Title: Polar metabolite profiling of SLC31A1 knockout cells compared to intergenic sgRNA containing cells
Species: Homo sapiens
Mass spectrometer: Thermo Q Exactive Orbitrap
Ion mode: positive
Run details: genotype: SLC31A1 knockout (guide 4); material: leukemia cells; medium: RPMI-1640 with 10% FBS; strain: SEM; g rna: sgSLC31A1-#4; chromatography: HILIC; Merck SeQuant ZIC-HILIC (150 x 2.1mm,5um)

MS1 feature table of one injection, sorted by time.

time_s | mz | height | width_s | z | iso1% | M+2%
413 | 303.118 | 7.7e5 | 24 | - | - | -
413 | 313.103 | 7.2e5 | 21 | - | - | -
413 | 316.113 | 7.0e5 | 9 | - | - | -
413 | 315.118 | 6.9e5 | 23 | - | - | -
413 | 301.103 | 6.7e5 | 13 | - | - | -
413 | 385.124 | 6.5e5 | 13 | - | - | -
413 | 288.119 | 6.5e5 | 8 | - | - | -
413 | 322.113 | 6.4e5 | 33 | - | - | -
413 | 253.082 | 6.2e5 | 13 | - | - | -
413 | 272.088 | 6.0e5 | 7 | - | - | -
413 | 254.066 | 5.9e5 | 11 | - | - | -
413 | 229.118 | 5.8e5 | 9 | - | - | -
413 | 273.071 | 5.7e5 | 9 | - | - | -
413 | 214.082 | 5.5e5 | 8 | - | - | -
413 | 394.134 | 5.5e5 | 25 | - | - | -
413 | 300.107 | 5.5e5 | 18 | - | - | -
413 | 357.129 | 5.0e5 | 10 | - | - | -
413 | 228.098 | 4.8e5 | 29 | - | - | -
413 | 358.113 | 4.2e5 | 18 | - | - | -
413 | 345.129 | 3.6e5 | 15 | - | - | -
413 | 265.093 | 3.6e5 | 8 | - | - | -
413 | 257.065 | 3.5e5 | 15 | - | - | -
413 | 240.050 | 3.4e5 | 17 | - | - | -
413 | 290.123 | 3.4e5 | 35 | - | - | -
413 | 303.070 | 3.3e5 | 15 | - | - | -
413 | 380.118 | 3.3e5 | 15 | - | - | -
413 | 388.987 | 3.1e5 | 6 | - | - | -
413 | 252.086 | 3.0e5 | 32 | - | - | -
413 | 275.087 | 2.9e5 | 32 | - | - | -
413 | 268.093 | 2.9e5 | 9 | - | - | -
413 | 211.108 | 2.8e5 | 13 | - | - | -
413 | 202.108 | 2.8e5 | 8 | - | - | -
413 | 388.123 | 2.3e5 | 33 | - | - | -
413 | 254.113 | 2.2e5 | 13 | - | - | -
414 | 259.092 | 1.9e6 | 11 | 1 | 16 | -
414 | 172.060 | 1.7e6 | 40 | - | - | -
414 | 274.092 | 1.6e6 | 33 | - | - | -
414 | 242.066 | 1.6e6 | 10 | - | - | -
414 | 212.055 | 1.4e6 | 10 | - | - | -
414 | 275.076 | 1.2e6 | 7 | - | - | -
414 | 188.092 | 1.0e6 | 16 | - | - | -
414 | 316.102 | 9.8e5 | 28 | - | - | -
414 | 210.076 | 7.9e5 | 11 | - | - | -
414 | 334.113 | 7.9e5 | 33 | - | - | -
414 | 298.091 | 7.6e5 | 23 | - | - | -
414 | 113.035 | 7.5e5 | 7 | - | - | -
414 | 217.071 | 7.3e5 | 9 | - | - | -
414 | 284.076 | 6.8e5 | 28 | - | - | -
414 | 315.071 | 6.7e5 | 9 | - | - | -
414 | 168.011 | 6.7e5 | 9 | - | - | -
414 | 266.086 | 6.5e5 | 8 | - | - | -
414 | 364.123 | 6.4e5 | 13 | - | - | -
414 | 135.055 | 6.2e5 | 9 | - | - | -
414 | 332.097 | 6.1e5 | 14 | - | - | -
414 | 314.087 | 6.1e5 | 35 | - | - | -
414 | 270.061 | 5.8e5 | 9 | - | - | -
414 | 283.092 | 5.8e5 | 11 | - | - | -
414 | 348.994 | 5.7e5 | 7 | - | - | -
414 | 193.061 | 5.5e5 | 10 | - | - | -
414 | 238.071 | 5.4e5 | 25 | - | - | -
414 | 278.087 | 5.2e5 | 10 | - | - | -
414 | 325.102 | 4.9e5 | 16 | - | - | -
414 | 327.118 | 4.9e5 | 16 | - | - | -
414 | 208.081 | 4.8e5 | 29 | - | - | -
414 | 179.044 | 4.6e5 | 14 | - | - | -
414 | 354.081 | 4.6e5 | 11 | - | - | -
414 | 289.055 | 4.5e5 | 18 | - | - | -
414 | 208.060 | 4.1e5 | 16 | - | - | -
414 | 559.997 | 4.1e5 | 7 | - | - | -
414 | 177.066 | 4.0e5 | 14 | - | - | -
414 | 227.055 | 3.7e5 | 5 | - | - | -
414 | 297.060 | 3.7e5 | 9 | - | - | -
414 | 382.134 | 3.6e5 | 13 | - | - | -
414 | 194.056 | 3.6e5 | 5 | - | - | -
414 | 310.092 | 3.6e5 | 11 | - | - | -
414 | 356.097 | 3.5e5 | 18 | - | - | -
414 | 245.065 | 3.2e5 | 23 | - | - | -
414 | 317.097 | 3.2e5 | 8 | - | - | -
414 | 160.097 | 3.0e5 | 22 | - | - | -
414 | 151.050 | 3.0e5 | 7 | - | - | -
414 | 122.060 | 2.9e5 | 16 | - | - | -
414 | 178.071 | 2.9e5 | 25 | - | - | -
414 | 209.056 | 2.8e5 | 16 | - | - | -
414 | 312.107 | 2.8e5 | 22 | - | - | -
414 | 339.118 | 2.4e5 | 9 | - | - | -
414 | 210.040 | 2.3e5 | 20 | - | - | -
414 | 375.139 | 2.2e5 | 14 | - | - | -
414 | 272.113 | 2.2e5 | 17 | - | - | -
415 | 168.065 | 1.8e6 | 32 | 1 | 12 | -
415 | 248.113 | 1.8e6 | 23 | 1 | 13 | -
415 | 128.071 | 1.3e6 | 17 | - | - | -
415 | 166.061 | 1.3e6 | 8 | - | - | -
415 | 304.102 | 1.3e6 | 30 | - | - | -
415 | 158.081 | 9.7e5 | 17 | - | - | -
415 | 289.103 | 8.2e5 | 29 | - | - | -
415 | 272.076 | 8.1e5 | 18 | - | - | -
415 | 258.108 | 7.4e5 | 15 | - | - | -
415 | 270.097 | 7.3e5 | 37 | - | - | -
415 | 268.081 | 6.8e5 | 22 | - | - | -
415 | 223.071 | 6.6e5 | 18 | - | - | -
415 | 344.097 | 6.0e5 | 23 | - | - | -
415 | 212.067 | 5.8e5 | 8 | - | - | -
415 | 197.044 | 5.5e5 | 11 | - | - | -
415 | 224.055 | 5.3e5 | 17 | - | - | -
415 | 336.128 | 5.2e5 | 29 | - | - | -
415 | 148.097 | 4.8e5 | 13 | - | - | -
415 | 337.052 | 3.8e5 | 8 | - | - | -
415 | 326.086 | 3.8e5 | 13 | - | - | -
415 | 265.081 | 3.6e5 | 32 | - | - | -
415 | 310.113 | 3.6e5 | 30 | - | - | -
415 | 150.055 | 3.4e5 | 32 | - | - | -
415 | 294.139 | 3.2e5 | 6 | - | - | -
415 | 288.071 | 3.2e5 | 5 | - | - | -
415 | 157.050 | 3.0e5 | 13 | - | - | -
415 | 142.086 | 3.0e5 | 9 | - | - | -
415 | 287.076 | 3.0e5 | 17 | - | - | -
415 | 319.065 | 2.9e5 | 8 | - | - | -
415 | 209.044 | 2.9e5 | 7 | - | - | -
415 | 386.107 | 2.8e5 | 29 | - | - | -
415 | 318.081 | 2.8e5 | 6 | - | - | -
415 | 340.102 | 2.7e5 | 32 | - | - | -
415 | 73.065 | 2.6e5 | 77 | - | - | -
415 | 329.097 | 2.6e5 | 18 | - | - | -
415 | 434.128 | 2.4e5 | 8 | - | - | -
415 | 369.129 | 2.4e5 | 9 | - | - | -
415 | 342.081 | 2.3e5 | 11 | - | - | -
415 | 383.217 | 2.3e5 | 47 | - | - | -
417 | 256.081 | 2.0e6 | 17 | - | - | -
417 | 166.050 | 2.0e6 | 9 | - | - | -
417 | 203.139 | 1.9e6 | 10 | - | - | -
417 | 290.087 | 1.2e6 | 13 | - | - | -
417 | 108.044 | 1.2e6 | 8 | - | - | -
417 | 225.087 | 1.0e6 | 11 | - | - | -
417 | 134.081 | 1.0e6 | 26 | - | - | -
417 | 140.071 | 1.0e6 | 11 | - | - | -
417 | 311.087 | 8.2e5 | 10 | - | - | -
417 | 182.045 | 6.8e5 | 13 | - | - | -
417 | 424.144 | 6.8e5 | 13 | - | - | -
417 | 138.019 | 6.5e5 | 9 | - | - | -
417 | 140.048 | 6.2e5 | 8 | - | - | -
417 | 320.097 | 5.3e5 | 13 | - | - | -
417 | 308.097 | 4.5e5 | 18 | - | - | -
417 | 317.086 | 3.8e5 | 15 | - | - | -
417 | 331.065 | 3.7e5 | 13 | - | - | -
417 | 236.076 | 3.4e5 | 22 | - | - | -
417 | 258.060 | 3.3e5 | 18 | - | - | -
417 | 244.101 | 3.1e5 | 35 | - | - | -
417 | 345.080 | 2.6e5 | 24 | - | - | -
417 | 127.039 | 2.3e5 | 22 | - | - | -
417 | 239.066 | 2.3e5 | 23 | - | - | -
418 | 305.086 | 1.6e6 | 9 | - | - | -
418 | 146.081 | 1.4e6 | 21 | - | - | -
418 | 266.077 | 8.7e5 | 8 | - | - | -
418 | 130.069 | 6.7e5 | 17 | - | - | -
418 | 354.102 | 5.2e5 | 21 | - | - | -
418 | 110.060 | 5.0e5 | 17 | - | - | -
418 | 163.050 | 4.7e5 | 10 | - | - | -
418 | 120.044 | 3.5e5 | 10 | - | - | -
418 | 152.071 | 3.0e5 | 9 | - | - | -
419 | 111.055 | 1.7e6 | 15 | - | - | -
419 | 241.082 | 1.5e6 | 15 | - | - | -
419 | 232.101 | 7.1e5 | 16 | - | - | -
419 | 376.123 | 5.5e5 | 31 | - | - | -
419 | 299.087 | 4.9e5 | 17 | - | - | -
419 | 294.118 | 4.6e5 | 39 | - | - | -
419 | 180.077 | 4.5e5 | 10 | - | - | -
419 | 114.091 | 4.3e5 | 124 | - | - | -
419 | 312.092 | 4.2e5 | 18 | - | - | -
419 | 205.082 | 3.4e5 | 5 | - | - | -
419 | 182.081 | 3.3e5 | 28 | - | - | -
419 | 187.060 | 3.3e5 | 33 | - | - | -
419 | 282.060 | 3.3e5 | 26 | - | - | -
419 | 166.072 | 2.6e5 | 11 | - | - | -
419 | 214.118 | 2.4e5 | 43 | - | - | -
420 | 200.092 | 1.3e6 | 10 | - | - | -
420 | 124.039 | 8.6e5 | 26 | - | - | -
420 | 172.108 | 7.2e5 | 22 | - | - | -
420 | 158.058 | 6.7e5 | 9 | - | - | -
420 | 118.050 | 4.9e5 | 21 | - | - | -
420 | 130.086 | 4.8e5 | 17 | - | - | -
420 | 146.045 | 3.0e5 | 16 | - | - | -
420 | 359.058 | 2.6e5 | 8 | - | - | -
421 | 186.124 | 5.9e5 | 13 | - | - | -
421 | 129.102 | 2.8e5 | 10 | - | - | -
421 | 257.084 | 2.5e5 | 13 | - | - | -
421 | 152.034 | 2.2e5 | 21 | - | - | -
422 | 146.980 | 1.0e6 | 117 | - | - | -
422 | 297.108 | 5.2e5 | 26 | - | - | -
422 | 227.066 | 3.2e5 | 35 | - | - | -
422 | 198.040 | 2.4e5 | 10 | - | - | -
423 | 285.108 | 1.2e6 | 23 | - | - | -
423 | 195.076 | 9.3e5 | 31 | - | - | -
423 | 195.037 | 8.0e5 | 12 | - | - | -
423 | 160.060 | 6.4e5 | 23 | - | - | -
423 | 122.024 | 6.1e5 | 13 | - | - | -
423 | 139.086 | 5.8e5 | 20 | - | - | -
423 | 190.082 | 5.2e5 | 12 | - | - | -
423 | 322.124 | 4.6e5 | 9 | - | - | -
423 | 219.050 | 4.3e5 | 12 | - | - | -
423 | 208.024 | 4.2e5 | 12 | - | - | -
